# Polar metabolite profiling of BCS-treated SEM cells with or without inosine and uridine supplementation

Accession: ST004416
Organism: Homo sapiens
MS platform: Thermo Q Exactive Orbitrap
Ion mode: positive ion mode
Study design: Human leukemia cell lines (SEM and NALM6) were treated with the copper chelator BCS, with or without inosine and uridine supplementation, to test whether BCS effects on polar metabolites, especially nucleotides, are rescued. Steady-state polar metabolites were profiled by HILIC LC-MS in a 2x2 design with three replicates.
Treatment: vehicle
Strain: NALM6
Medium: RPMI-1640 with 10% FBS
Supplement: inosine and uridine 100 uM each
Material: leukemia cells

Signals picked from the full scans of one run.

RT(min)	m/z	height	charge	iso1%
1.96	859.540	5.4e5	-	-
1.96	602.409	5.4e5	-	-
1.96	84.396	5.4e5	-	-
1.96	784.026	4.7e5	-	-
1.98	862.534	8.7e5	-	-
1.98	823.511	8.3e5	-	-
1.98	577.518	7.9e5	-	-
1.98	556.871	6.8e5	-	-
1.98	587.889	6.7e5	-	-
1.98	816.565	6.2e5	-	-
1.98	636.421	5.4e5	-	-
2.00	778.510	8.5e5	-	-
2.00	675.541	8.0e5	-	-
2.00	756.498	6.9e5	-	-
2.00	815.558	5.6e5	-	-
2.00	816.643	5.0e5	-	-
2.02	87.511	9.9e5	-	-
2.02	605.550	9.3e5	-	-
2.02	870.522	8.8e5	-	-
2.02	622.407	8.4e5	-	-
2.02	81.505	8.1e5	-	-
2.02	720.550	6.9e5	-	-
2.02	846.537	6.8e5	-	-
2.02	858.574	5.6e5	-	-
2.04	798.633	9.9e5	-	-
2.04	743.497	9.0e5	-	-
2.04	824.014	8.3e5	-	-
2.04	612.555	8.1e5	-	-
2.04	78.174	7.7e5	-	-
2.04	603.534	7.6e5	-	-
2.04	87.735	5.6e5	-	-
2.04	888.569	5.6e5	-	-
2.04	368.315	4.3e5	-	-
2.05	462.966	9.6e5	-	-
2.05	880.587	7.3e5	-	-
2.05	525.375	7.2e5	-	-
2.05	550.351	7.1e5	-	-
2.05	125.000	7.1e5	-	-
2.05	645.428	6.9e5	-	-
2.05	740.523	6.6e5	-	-
